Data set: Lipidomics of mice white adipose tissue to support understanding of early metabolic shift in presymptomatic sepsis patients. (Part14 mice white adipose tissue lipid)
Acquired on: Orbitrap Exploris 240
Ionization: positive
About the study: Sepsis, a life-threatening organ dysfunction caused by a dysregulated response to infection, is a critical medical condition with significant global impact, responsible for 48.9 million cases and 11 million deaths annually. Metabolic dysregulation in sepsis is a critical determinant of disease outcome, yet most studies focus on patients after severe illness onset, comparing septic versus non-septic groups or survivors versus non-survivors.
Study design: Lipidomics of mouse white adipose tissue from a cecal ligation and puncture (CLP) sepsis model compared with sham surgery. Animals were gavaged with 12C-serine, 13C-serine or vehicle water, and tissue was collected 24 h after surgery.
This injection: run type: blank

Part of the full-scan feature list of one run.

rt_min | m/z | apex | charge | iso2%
13.35 | 809.818 | 4.6e5 | - | -
13.35 | 805.037 | 4.5e5 | - | -
13.35 | 798.368 | 4.4e5 | - | -
13.35 | 791.918 | 4.3e5 | - | -
13.35 | 810.346 | 4.2e5 | - | -
13.35 | 835.738 | 3.9e5 | - | -
13.35 | 787.026 | 3.8e5 | - | -
13.35 | 824.861 | 3.8e5 | - | -
13.35 | 775.681 | 3.5e5 | - | -
13.35 | 793.362 | 3.4e5 | - | -
13.35 | 962.116 | 3.2e5 | - | -
13.35 | 780.467 | 3.0e5 | 3 | -
13.35 | 1169.616 | 2.9e5 | - | -
13.35 | 854.251 | 2.7e5 | - | -
13.35 | 799.924 | 2.7e5 | - | -
13.35 | 801.218 | 2.7e5 | - | -
13.35 | 814.270 | 2.6e5 | - | -
13.35 | 1198.637 | 2.5e5 | - | -
13.35 | 868.515 | 2.5e5 | - | -
13.35 | 782.955 | 2.4e5 | - | -
13.35 | 843.732 | 2.4e5 | - | -
13.37 | 723.532 | 7.5e5 | - | -
13.37 | 848.513 | 5.2e5 | - | -
13.37 | 804.597 | 5.1e5 | 3 | -
13.37 | 985.732 | 4.8e5 | - | -
13.37 | 784.580 | 4.6e5 | - | -
13.37 | 837.496 | 4.5e5 | - | -
13.37 | 973.923 | 4.4e5 | - | -
13.37 | 1212.896 | 3.9e5 | 2 | -
13.37 | 834.287 | 3.8e5 | - | -
13.37 | 770.571 | 3.6e5 | - | -
13.37 | 985.933 | 2.9e5 | - | -
13.37 | 709.248 | 2.7e5 | - | -
13.37 | 777.130 | 2.7e5 | - | -
13.37 | 1212.647 | 2.5e5 | - | -
13.37 | 830.728 | 2.5e5 | - | -
13.38 | 610.540 | 1.4e6 | 1 | -
13.38 | 605.585 | 9.0e5 | 1 | -
13.38 | 626.514 | 5.4e5 | - | -
13.38 | 985.531 | 5.1e5 | - | -
13.38 | 639.659 | 4.6e5 | - | -
13.38 | 824.278 | 4.6e5 | - | -
13.38 | 778.578 | 3.9e5 | - | -
13.38 | 997.341 | 3.4e5 | - | -
13.38 | 804.489 | 2.7e5 | - | -
13.38 | 822.493 | 2.6e5 | - | -
13.38 | 1227.655 | 2.5e5 | - | -
13.39 | 565.567 | 8.8e5 | - | -
13.39 | 794.921 | 4.7e5 | - | -
13.39 | 775.574 | 4.6e5 | - | -
13.39 | 806.262 | 4.2e5 | - | -
13.39 | 1008.746 | 3.8e5 | - | -
13.39 | 765.788 | 3.7e5 | - | -
13.39 | 570.547 | 3.4e5 | - | -
13.39 | 796.700 | 3.1e5 | - | -
13.39 | 985.333 | 2.9e5 | - | -
13.39 | 808.041 | 2.8e5 | - | -
13.39 | 1241.919 | 2.8e5 | 2 | -
13.39 | 1125.584 | 2.4e5 | - | -
13.40 | 997.543 | 5.2e5 | - | -
13.40 | 833.952 | 4.7e5 | - | -
13.40 | 1256.428 | 3.7e5 | - | -
13.40 | 1020.758 | 3.7e5 | - | -
13.40 | 783.469 | 2.9e5 | - | -
13.40 | 1009.152 | 2.8e5 | - | -
13.40 | 820.605 | 2.8e5 | - | -
13.40 | 1227.908 | 2.8e5 | - | -
13.40 | 853.470 | 2.7e5 | - | -
13.41 | 638.656 | 9.1e5 | - | -
13.41 | 791.585 | 3.3e5 | - | -
13.41 | 610.625 | 3.1e5 | - | -
13.41 | 1271.189 | 2.9e5 | - | -
13.41 | 853.302 | 2.9e5 | 3 | -
13.41 | 1020.156 | 2.4e5 | - | -
13.42 | 1043.775 | 3.6e5 | - | -
13.42 | 1008.951 | 3.5e5 | - | -
13.42 | 1031.967 | 3.4e5 | - | -
13.42 | 1020.358 | 3.4e5 | - | -
13.42 | 1032.168 | 2.9e5 | - | -
13.42 | 786.580 | 2.8e5 | - | -
13.42 | 1032.366 | 2.6e5 | - | -
13.42 | 863.311 | 2.6e5 | - | -
13.42 | 1169.364 | 2.6e5 | - | -
13.43 | 368.425 | 5.4e5 | 1 | -
13.43 | 1043.976 | 2.5e5 | - | -
13.44 | 566.570 | 3.5e5 | - | -
13.44 | 872.649 | 2.8e5 | - | -
13.45 | 901.671 | 3.1e5 | - | -
13.45 | 1055.182 | 2.9e5 | - | -
13.45 | 1043.574 | 2.8e5 | - | -
13.45 | 882.492 | 2.6e5 | - | -
13.45 | 901.838 | 2.4e5 | - | -
13.46 | 1078.399 | 4.7e5 | - | -
13.46 | 1343.491 | 3.2e5 | - | -
13.46 | 892.163 | 2.4e5 | - | -
13.46 | 921.186 | 2.4e5 | - | -
13.47 | 1055.383 | 3.2e5 | - | -
13.47 | 1066.992 | 3.1e5 | - | -
13.47 | 1090.208 | 3.1e5 | - | -
13.47 | 784.016 | 2.9e5 | - | -
13.47 | 1066.792 | 2.8e5 | - | -
13.48 | 783.873 | 3.0e5 | - | -
13.48 | 1101.817 | 2.9e5 | - | -
13.48 | 1090.410 | 2.7e5 | - | -
13.48 | 930.861 | 2.5e5 | - | -
13.48 | 1102.017 | 2.5e5 | - | -
13.49 | 1101.615 | 3.3e5 | - | -
13.49 | 1113.425 | 2.7e5 | - | -
13.51 | 1125.033 | 2.9e5 | - | -
13.51 | 969.729 | 2.7e5 | 1 | -
13.51 | 940.533 | 2.5e5 | - | -
13.51 | 800.598 | 2.4e5 | - | -
13.52 | 681.484 | 7.5e5 | - | -
13.52 | 808.749 | 2.7e5 | - | -
13.52 | 1159.858 | 2.6e5 | - | -
13.53 | 1148.251 | 2.8e5 | - | -
13.53 | 549.507 | 2.8e5 | - | -
13.57 | 548.504 | 6.8e5 | - | -
13.59 | 966.317 | 5.4e5 | 1 | 68
13.59 | 569.434 | 3.4e5 | - | -
13.63 | 1146.326 | 2.2e6 | 1 | -
13.63 | 1202.389 | 2.8e5 | 1 | 104
13.67 | 758.222 | 1.6e6 | 1 | 57
13.67 | 814.285 | 2.4e5 | 1 | 61
13.80 | 663.454 | 2.3e6 | 1 | -
13.80 | 708.512 | 1.8e6 | 1 | 16
13.81 | 736.543 | 1.2e7 | 1 | -
13.81 | 746.326 | 5.7e5 | 1 | -
13.81 | 684.203 | 2.6e5 | - | -
13.82 | 680.480 | 1.5e6 | - | -
13.92 | 698.255 | 4.9e5 | 1 | 49
13.95 | 1221.346 | 1.5e6 | 1 | 75
13.95 | 1220.345 | 1.2e6 | - | -
13.95 | 1277.410 | 2.9e5 | 1 | 52
13.99 | 1040.336 | 3.1e5 | 1 | 94
14.06 | 593.598 | 3.9e5 | 1 | -
14.08 | 666.688 | 4.9e5 | 1 | -
14.09 | 685.436 | 1.0e6 | - | -
14.09 | 701.409 | 4.4e5 | 1 | -
14.16 | 665.461 | 2.9e5 | - | -
14.17 | 686.440 | 5.0e5 | - | -
14.19 | 832.240 | 1.8e6 | 1 | 65
14.19 | 738.550 | 1.7e6 | - | -
14.23 | 1294.364 | 8.5e5 | 1 | -
14.28 | 619.528 | 2.5e5 | 1 | -
14.30 | 647.459 | 3.8e5 | 1 | 13
14.36 | 610.661 | 6.0e5 | 1 | 10
14.36 | 537.572 | 5.0e5 | 1 | -
14.37 | 774.358 | 7.2e5 | 1 | 14
14.37 | 758.384 | 2.6e5 | 1 | -
14.42 | 656.583 | 3.0e5 | 1 | -
14.47 | 1369.384 | 6.6e5 | 1 | 87
14.47 | 1368.384 | 4.8e5 | - | -
14.57 | 906.259 | 1.9e6 | 1 | 77
14.57 | 963.323 | 2.8e5 | 1 | 43
14.57 | 962.322 | 2.7e5 | - | -
14.69 | 1442.402 | 2.9e5 | 1 | -
14.79 | 647.559 | 2.5e5 | 1 | -
14.87 | 638.692 | 1.2e6 | 1 | 10
14.87 | 565.603 | 8.9e5 | 1 | 10
14.87 | 802.389 | 5.6e5 | 1 | 22
14.90 | 980.278 | 2.4e6 | 1 | 89
14.90 | 1036.341 | 4.0e5 | 1 | 106
14.90 | 684.614 | 3.2e5 | 1 | -
14.96 | 758.671 | 2.7e6 | 1 | 13
14.96 | 800.716 | 8.1e5 | 1 | 18
14.97 | 772.685 | 2.0e7 | 1 | 16
14.97 | 699.596 | 1.5e7 | 1 | 13
14.97 | 721.578 | 9.9e6 | 1 | 14
14.97 | 737.546 | 3.0e6 | 1 | 18
14.97 | 744.654 | 1.9e6 | 1 | 16
14.97 | 732.617 | 1.1e6 | 1 | 15
14.97 | 757.649 | 8.0e5 | - | -
14.97 | 788.678 | 6.6e5 | 1 | 22
14.97 | 786.701 | 4.9e5 | 1 | -
14.97 | 753.546 | 3.9e5 | 1 | 31
14.98 | 202.078 | 1.2e6 | 1 | -
14.98 | 1420.167 | 2.8e5 | 1 | 36
15.19 | 1054.297 | 2.6e6 | 1 | 95
15.19 | 1110.360 | 5.5e5 | 1 | 96
15.19 | 1096.323 | 3.3e5 | 1 | 74
15.19 | 1095.324 | 2.5e5 | - | -
15.30 | 906.849 | 2.7e5 | 1 | 26
15.34 | 712.645 | 2.9e5 | 1 | 15
15.44 | 1128.316 | 2.2e6 | 1 | -
15.44 | 1184.378 | 5.9e5 | 1 | 102
15.44 | 1170.342 | 4.2e5 | 1 | 92
15.44 | 1169.342 | 3.2e5 | - | -
15.66 | 1203.335 | 2.5e6 | 1 | 73
15.66 | 1202.334 | 2.1e6 | - | -
15.66 | 1244.361 | 5.1e5 | 1 | 87
15.67 | 1258.397 | 6.2e5 | 1 | -
15.67 | 1243.361 | 3.7e5 | - | -
15.74 | 740.676 | 3.4e5 | 1 | -
15.87 | 1276.354 | 2.1e6 | 1 | -
15.87 | 1332.416 | 6.1e5 | 1 | -
15.87 | 1318.380 | 5.0e5 | 1 | 105
15.87 | 1317.380 | 3.3e5 | - | -
15.94 | 705.583 | 7.0e6 | 1 | 13
15.94 | 756.690 | 6.8e6 | 1 | 15
